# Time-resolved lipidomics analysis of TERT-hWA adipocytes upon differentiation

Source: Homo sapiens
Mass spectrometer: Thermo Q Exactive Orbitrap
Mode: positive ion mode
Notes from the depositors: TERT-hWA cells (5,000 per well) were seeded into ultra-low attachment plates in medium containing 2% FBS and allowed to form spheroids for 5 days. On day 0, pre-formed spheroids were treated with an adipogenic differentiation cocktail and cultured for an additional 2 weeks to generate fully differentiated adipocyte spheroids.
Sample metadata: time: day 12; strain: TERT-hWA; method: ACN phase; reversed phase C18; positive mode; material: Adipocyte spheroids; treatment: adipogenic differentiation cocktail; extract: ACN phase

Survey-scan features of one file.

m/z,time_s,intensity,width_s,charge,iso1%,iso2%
262.2532,319,3.1e4,35,-,-,-
358.8543,322,1.4e5,431,-,-,-
552.7888,322,4.2e4,351,-,-,-
399.2665,322,3.4e4,51,-,-,-
334.1862,322,3.0e4,56,-,-,-
766.7790,324,5.2e4,260,-,-,-
310.2229,324,3.4e4,112,-,-,-
719.8542,324,3.4e4,16,-,-,-
260.1495,324,3.4e4,43,-,-,-
268.1547,327,4.0e4,112,-,-,-
464.3944,327,3.7e4,46,-,-,-
620.7758,327,3.7e4,38,-,-,-
276.1808,327,3.3e4,27,-,-,-
283.1906,327,2.8e4,24,-,-,-
684.8039,330,3.7e4,131,-,-,-
321.2062,330,3.7e4,41,-,-,-
399.1782,330,2.9e4,24,-,-,-
280.2122,333,3.5e4,132,-,-,-
322.2954,333,3.2e4,22,-,-,-
413.3040,333,3.1e4,46,-,-,-
413.2954,335,6.0e4,73,-,-,-
413.2897,335,4.8e4,38,-,-,-
357.3004,335,4.0e4,35,-,-,-
702.5368,335,3.9e4,41,-,-,-
486.7972,335,3.6e4,27,-,-,-
253.1427,335,2.8e4,22,-,-,-
480.4265,338,1.4e5,16,-,-,-
819.5180,338,7.6e4,22,-,-,-
562.8176,341,8.9e4,311,-,-,-
478.3531,341,8.7e4,59,-,-,-
630.8051,341,7.8e4,313,1,35,-
473.3223,341,7.3e4,70,-,-,-
261.1488,341,5.8e4,35,-,-,-
428.8389,341,4.9e4,367,-,-,-
320.2435,341,3.3e4,46,-,-,-
436.3740,343,1.6e5,41,-,-,-
300.2172,343,1.4e5,22,-,-,-
391.3112,343,1.4e5,51,-,-,-
504.8592,343,1.3e5,383,-,-,-
479.3936,343,1.2e5,19,-,-,-
481.2551,343,1.1e5,16,-,-,-
391.3059,343,1.0e5,43,-,-,-
436.3675,343,6.6e4,46,-,-,-
798.5895,343,5.5e4,16,-,-,-
507.3693,343,4.5e4,48,-,-,-
524.3949,343,4.2e4,22,-,-,-
420.2599,343,4.0e4,33,-,-,-
341.1575,343,3.5e4,91,-,-,-
308.2071,343,3.5e4,41,-,-,-
292.2121,343,3.2e4,65,-,-,-
458.4728,343,2.9e4,30,-,-,-
436.4000,346,1.7e5,14,-,-,-
546.4078,346,1.3e5,48,-,-,-
494.8299,346,1.2e5,316,1,28,39
420.3688,346,1.2e5,62,1,26,-
376.2333,346,4.8e4,290,-,-,-
470.8124,346,4.7e4,139,-,-,-
360.2383,346,4.6e4,389,-,-,-
336.2384,346,4.1e4,207,-,-,-
332.2433,346,3.6e4,35,-,-,-
329.1574,346,3.4e4,70,-,-,-
260.1940,346,3.2e4,24,-,-,-
606.7874,346,3.0e4,30,-,-,-
472.4365,349,1.4e5,11,-,-,-
461.3639,349,1.3e5,11,-,-,-
430.3896,349,1.2e5,22,-,-,-
444.4048,349,1.2e5,14,-,-,-
458.4207,349,9.3e4,16,-,-,-
427.2825,349,6.4e4,43,-,-,-
359.2542,349,5.4e4,437,-,-,-
646.4595,349,4.1e4,14,-,-,-
674.7751,349,3.7e4,27,-,-,-
330.2639,349,3.4e4,30,-,-,-
614.8195,352,9.3e4,273,-,-,-
682.8068,352,7.9e4,236,-,-,-
640.8343,352,7.8e4,354,-,-,-
317.8859,352,3.8e4,372,-,-,-
271.2270,352,3.5e4,35,-,-,-
401.3417,354,1.7e5,11,-,-,-
546.3433,354,1.4e5,54,-,-,-
860.6672,354,1.2e5,8,-,-,-
490.3453,354,1.2e5,46,1,40,-
871.5622,354,6.6e4,46,1,66,-
416.8130,354,5.6e4,426,-,-,-
362.3267,354,5.2e4,105,-,-,-
536.1664,354,5.1e4,131,-,-,-
402.8249,354,4.2e4,300,-,-,-
604.7907,354,4.2e4,169,-,-,-
576.8449,354,3.7e4,38,-,-,-
282.8350,354,3.4e4,61,-,-,-
504.3217,354,3.4e4,35,-,-,-
688.7633,354,3.2e4,65,-,-,-
532.3923,357,1.0e5,48,-,-,-
583.2957,357,5.1e4,49,-,-,-
376.3423,357,4.2e4,53,-,-,-
536.8034,357,4.0e4,292,-,-,-
418.8102,357,3.4e4,83,-,-,-
567.3218,360,1.6e5,54,1,38,-
816.6413,360,1.0e5,8,-,-,-
405.3002,360,7.0e4,57,-,-,-
1131.6187,360,5.7e4,11,-,-,-
519.3606,362,1.5e5,51,1,36,-
563.3703,362,1.0e5,54,-,-,-
566.1766,362,7.2e4,11,-,-,-
521.1186,362,4.6e4,13,-,-,-
886.7691,362,3.4e4,16,-,-,-
498.2620,365,6.9e4,38,-,-,-
371.1015,365,5.4e4,81,-,-,-
506.2101,365,4.0e4,27,-,-,-
620.7762,365,3.8e4,142,-,-,-
533.3963,365,3.4e4,46,-,-,-
325.1625,365,2.7e4,14,-,-,-
518.3763,368,9.1e4,51,1,32,-
955.5704,368,6.6e4,16,-,-,-
831.5756,368,6.1e4,59,-,-,-
385.8735,368,4.0e4,158,-,-,-
391.1079,368,3.3e4,67,-,-,-
728.5891,370,9.4e4,11,-,-,-
478.4105,370,7.6e4,48,-,-,-
484.8010,370,5.1e4,383,-,-,-
820.7789,370,2.8e4,13,-,-,-
325.1995,370,2.5e4,27,-,-,-
522.3116,373,9.0e4,54,-,-,-
564.8146,373,3.1e4,40,-,-,-
582.8631,373,3.1e4,32,-,-,-
430.8417,373,2.6e4,27,-,-,-
962.6356,376,1.6e5,19,1,63,24
730.2459,376,1.5e5,11,-,-,-
478.3361,376,1.3e5,54,-,-,-
731.2465,376,1.2e5,11,-,-,-
844.7945,376,3.7e4,57,-,-,-
964.7857,376,3.4e4,24,-,-,-
326.2542,376,2.8e4,29,-,-,-
967.5917,378,1.1e5,21,1,73,-
684.5632,378,9.2e4,11,-,-,-
990.6677,378,5.9e4,16,1,64,-
375.0668,378,3.8e4,217,-,-,-
834.7666,378,3.6e4,153,-,-,-
307.8570,378,3.0e4,19,-,-,-
748.5491,381,6.7e4,19,-,-,-
776.8076,381,4.7e4,171,-,-,-
470.8125,381,3.9e4,155,-,-,-
489.8766,381,2.6e4,37,-,-,-
640.5368,384,9.7e4,11,-,-,-
482.3248,384,3.9e4,43,-,-,-
832.5785,384,3.6e4,40,-,-,-
259.2056,384,3.0e4,59,-,-,-
327.3819,384,2.9e4,59,-,-,-
486.7978,386,3.2e4,64,-,-,-
746.5335,389,5.3e4,13,-,-,-
421.8893,389,3.1e4,128,-,-,-
309.2838,389,2.7e4,27,-,-,-
531.3117,392,1.6e5,11,-,-,-
596.5104,392,7.4e4,11,-,-,-
280.2123,392,3.1e4,11,-,-,-
572.8470,394,1.0e5,378,-,-,-
313.2356,394,3.4e4,91,-,-,-
563.8219,394,3.3e4,37,-,-,-
293.2885,394,2.9e4,27,-,-,-
326.2691,394,2.6e4,45,-,-,-
470.3639,397,1.6e5,40,1,29,-
425.3057,397,1.1e5,45,1,28,-
700.4912,397,4.2e4,11,-,-,-
616.8164,400,6.6e4,303,-,-,-
253.2161,400,2.9e4,37,-,-,-
552.4844,402,8.8e4,16,-,-,-
301.9006,402,4.5e4,364,3,86,-
390.2493,402,4.3e4,348,-,-,-
399.3475,402,3.5e4,43,-,-,-
377.3267,402,3.4e4,56,-,-,-
352.1032,402,3.4e4,35,-,-,-
439.8725,402,3.0e4,37,-,-,-
702.5373,402,2.9e4,43,-,-,-
283.1757,402,2.8e4,32,-,-,-
535.3995,402,2.8e4,24,-,-,-
564.8151,402,2.5e4,13,-,-,-
886.7692,408,3.3e4,29,-,-,-
339.1419,408,2.8e4,29,-,-,-
508.4581,410,7.5e4,21,-,-,-
262.2533,410,2.6e4,21,-,-,-
300.1809,413,4.2e4,405,-,-,-
576.8451,413,2.6e4,54,-,-,-
798.5139,416,1.4e5,11,-,-,-
471.2879,416,1.4e5,35,1,39,-
326.3421,416,1.1e5,54,-,-,-
776.5801,416,4.9e4,16,-,-,-
408.2604,416,3.1e4,46,-,-,-
292.2123,418,3.1e4,48,-,-,-
330.2281,418,2.7e4,40,-,-,-
488.3954,421,1.5e5,35,1,34,-
464.4315,421,8.5e4,27,-,-,-
509.3254,421,5.6e4,27,-,-,-
400.2336,421,2.7e4,16,-,-,-
516.4269,424,1.6e5,27,1,38,-
493.3508,424,1.2e5,32,1,34,-
620.4322,424,1.2e5,11,-,-,-
350.2176,424,5.4e4,395,-,-,-
393.2880,424,5.0e4,67,-,-,-
310.9132,424,3.9e4,219,-,-,-
253.2162,424,3.7e4,75,-,-,-
